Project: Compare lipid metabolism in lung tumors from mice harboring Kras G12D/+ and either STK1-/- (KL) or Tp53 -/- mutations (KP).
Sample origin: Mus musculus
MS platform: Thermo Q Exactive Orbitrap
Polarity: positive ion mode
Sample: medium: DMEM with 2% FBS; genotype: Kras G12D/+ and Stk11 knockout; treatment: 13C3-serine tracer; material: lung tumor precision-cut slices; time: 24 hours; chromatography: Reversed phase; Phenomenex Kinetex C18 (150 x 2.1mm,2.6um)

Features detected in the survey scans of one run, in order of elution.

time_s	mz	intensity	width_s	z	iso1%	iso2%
897	860.677	2.6e6	6	1	61	24
897	921.731	2.0e6	18	1	66	-
897	875.693	1.2e6	16	-	-	-
897	1423.964	1.0e6	6	1	89	-
897	766.635	1.0e6	7	-	-	-
897	830.700	8.0e5	12	1	43	-
898	674.608	5.9e6	7	1	45	11
898	877.762	1.5e6	8	-	-	-
898	1440.992	1.3e6	7	1	74	47
898	814.781	1.3e6	12	-	-	-
898	806.690	7.1e5	9	-	-	-
899	600.608	5.8e5	8	-	-	-
899	807.758	5.1e6	12	1	45	53
899	638.645	3.0e6	6	1	58	-
899	640.651	2.6e6	6	1	36	-
899	811.771	2.4e6	10	1	65	91
899	1002.847	2.3e6	27	-	-	-
899	679.564	1.0e6	6	1	45	-
899	837.737	6.9e5	12	1	50	43
899	767.638	6.3e5	6	-	-	-
899	813.638	6.1e5	13	1	63	-
900	800.673	4.5e6	11	1	48	23
900	778.744	3.5e6	41	-	-	-
900	797.663	2.7e6	13	1	53	27
900	815.784	2.0e6	10	1	53	76
900	1026.849	9.0e5	18	1	74	-
900	804.685	7.3e5	13	-	-	-
900	817.651	6.6e5	11	-	-	-
900	851.717	5.8e5	7	-	-	-
900	971.771	2.6e6	19	1	26	10
900	975.723	8.2e5	10	-	-	-
900	819.797	7.6e5	12	-	-	-
900	901.710	6.1e5	7	-	-	-
901	742.598	7.0e5	6	1	56	-
901	880.760	1.0e6	7	-	-	-
902	816.647	1.1e6	10	-	-	-
902	974.720	9.7e5	15	-	-	-
902	757.702	9.4e5	9	1	59	-
902	832.735	6.0e5	8	-	-	-
902	855.726	6.0e5	17	-	-	-
902	779.747	2.3e6	41	-	-	-
902	754.692	8.2e5	10	-	-	-
904	520.509	8.1e5	17	-	-	-
906	1355.370	1.0e6	10	1	57	-
906	865.714	6.3e5	9	-	-	-
906	1353.372	2.6e6	12	-	-	-
906	709.692	2.4e6	6	1	47	19
906	742.634	9.5e5	8	-	-	-
906	1555.395	6.7e5	7	1	97	74
906	1304.297	6.2e5	4	-	-	-
906	1450.311	6.0e5	7	1	77	-
906	976.761	5.9e5	19	-	-	-
907	1322.265	5.1e6	5	1	108	75
907	1300.283	3.7e6	5	1	115	69
907	614.623	2.6e6	6	1	49	-
907	1534.406	1.4e6	8	1	105	74
908	674.633	4.2e6	7	1	31	-
908	832.776	2.8e6	28	-	-	-
908	1350.373	2.2e6	12	-	-	-
908	1354.371	1.9e6	11	-	-	-
908	688.600	1.6e6	6	1	64	-
908	1531.396	8.7e5	7	1	114	88
908	1512.423	6.3e5	5	1	80	-
908	1351.374	3.3e6	13	1	104	-
908	608.634	2.3e6	6	1	37	-
908	876.705	1.0e6	12	-	-	-
908	770.650	7.9e5	7	-	-	-
911	561.485	8.7e5	7	1	44	-
911	808.776	1.8e6	47	-	-	-
911	832.703	7.0e5	7	1	57	-
912	676.660	5.5e6	6	1	50	23
912	873.695	6.5e5	19	-	-	-
912	698.642	6.4e5	6	-	-	-
912	699.649	5.9e5	24	-	-	-
912	700.624	5.7e5	5	-	-	-
912	599.503	2.7e6	9	1	47	-
912	833.779	1.9e6	25	-	-	-
912	1041.774	1.0e6	11	1	51	54
913	658.650	4.0e6	6	1	51	25
913	1449.980	1.6e6	8	1	92	40
913	583.566	1.6e6	7	1	32	-
913	1471.963	1.0e6	8	1	87	56
913	986.911	8.5e5	41	-	-	-
914	1467.007	2.3e6	7	1	82	43
914	565.556	1.5e6	7	1	40	-
914	1040.771	1.3e6	12	-	-	-
914	852.757	1.0e6	20	-	-	-
914	620.634	6.4e5	7	-	-	-
914	860.807	6.3e5	19	-	-	-
914	846.695	4.9e6	10	-	-	-
914	718.634	2.6e6	14	1	48	12
914	575.503	1.6e6	33	-	-	-
914	849.747	1.4e6	20	-	-	-
914	852.646	7.2e5	8	-	-	-
915	830.664	5.3e6	8	1	55	24
915	925.708	1.7e6	12	-	-	-
915	922.698	1.3e6	10	1	36	-
915	853.761	1.2e6	20	1	62	75
915	909.809	9.7e5	20	-	-	-
915	848.701	7.0e5	11	-	-	-
915	937.669	6.6e5	10	-	-	-
915	582.545	8.2e5	17	-	-	-
915	929.783	6.8e5	8	1	57	-
916	893.827	1.2e6	20	1	69	78
916	847.698	2.6e6	10	-	-	-
916	921.694	1.7e6	12	-	-	-
916	732.614	1.3e6	8	1	55	-
916	851.754	1.1e6	23	-	-	-
916	895.865	8.7e5	19	1	51	-
916	891.821	8.7e5	17	-	-	-
917	881.758	6.4e6	21	-	-	-
917	918.745	5.5e6	12	-	-	-
917	887.838	3.2e6	19	1	75	99
917	924.704	2.9e6	11	-	-	-
917	908.807	2.1e6	20	-	-	-
917	659.598	1.5e6	7	1	46	-
917	883.764	1.3e6	16	-	-	-
917	920.311	1.2e6	6	1	77	66
917	865.765	9.7e5	19	-	-	-
917	927.776	9.7e5	9	-	-	-
917	926.744	9.6e5	18	-	-	-
917	940.678	8.6e5	10	-	-	-
917	578.513	8.3e5	18	-	-	-
917	837.698	7.9e5	5	-	-	-
917	908.733	7.7e5	6	-	-	-
917	926.772	7.6e5	9	-	-	-
917	871.680	7.4e5	11	-	-	-
917	576.507	7.0e5	32	-	-	-
917	922.836	6.9e5	15	-	-	-
917	889.755	6.6e5	21	-	-	-
917	926.712	5.8e5	11	-	-	-
917	694.598	1.7e6	7	1	54	-
917	674.608	1.7e6	8	1	52	-
917	606.544	9.8e5	15	-	-	-
917	894.861	8.6e5	16	-	-	-
917	888.811	7.2e5	15	-	-	-
917	897.841	6.6e5	15	1	62	-
918	892.825	7.8e5	13	-	-	-
918	897.731	1.7e6	20	-	-	-
918	901.745	1.2e6	18	-	-	-
918	925.769	9.7e5	12	-	-	-
918	538.528	7.6e5	21	-	-	-
919	891.852	2.7e6	20	1	51	56
919	890.818	7.9e5	19	-	-	-
919	604.538	6.2e5	14	-	-	-
919	889.814	5.7e5	15	-	-	-
920	885.831	2.6e6	21	1	79	-
920	647.558	1.7e6	7	1	48	-
920	948.774	1.5e6	10	1	26	-
920	890.756	1.1e6	16	-	-	-
920	887.747	2.6e6	23	1	63	-
920	537.524	1.9e6	25	-	-	-
920	886.773	1.8e6	19	1	27	-
920	887.807	1.8e6	20	-	-	-
920	909.823	8.3e5	13	-	-	-
920	912.800	6.0e5	29	-	-	-
921	647.459	2.1e6	6	1	47	19
922	540.534	5.8e5	21	-	-	-
923	947.771	5.8e6	13	-	-	-
923	885.770	4.6e6	20	-	-	-
923	950.720	2.6e6	12	1	72	24
923	921.833	1.0e6	17	-	-	-
923	808.703	8.0e5	9	1	52	-
923	966.695	6.5e5	9	1	77	-
923	900.742	2.4e6	20	-	-	-
923	902.745	2.3e6	14	1	55	24
923	947.710	1.9e6	11	1	63	32
923	874.718	1.8e6	10	-	-	-
923	867.812	1.5e6	25	-	-	-
923	874.690	1.0e6	12	-	-	-
923	850.751	1.0e6	21	-	-	-
923	620.577	6.4e5	5	1	52	-
923	882.720	6.3e5	6	-	-	-
923	748.697	6.0e5	15	-	-	-
923	838.787	5.9e5	18	-	-	-
924	791.698	1.1e6	9	-	-	-
924	659.653	1.1e6	7	1	29	-
924	786.415	1.1e6	5	1	49	-
924	661.538	6.0e5	7	-	-	-
924	864.801	1.2e6	25	-	-	-
925	894.694	9.5e5	8	-	-	-
925	540.504	6.4e5	13	1	44	-
925	971.710	1.2e6	12	1	92	-
926	847.740	5.3e6	23	-	-	-
926	583.566	4.1e6	6	1	43	-
926	600.593	3.5e6	7	1	37	9
926	790.694	2.2e6	10	-	-	-
926	784.734	1.3e6	10	-	-	-
926	605.549	1.1e6	8	1	37	-
926	863.653	7.9e5	12	-	-	-
926	868.815	7.8e5	21	1	48	-
926	907.749	6.0e5	12	-	-	-
926	565.556	5.2e6	6	1	36	-
926	866.665	6.6e5	21	1	61	-
927	932.807	2.2e6	27	1	76	-
927	841.797	8.1e5	21	1	59	-
927	847.679	2.6e6	18	1	71	-
927	850.689	2.5e6	21	1	52	-
927	848.744	1.8e6	24	-	-	-
927	664.660	5.8e5	7	-	-	-
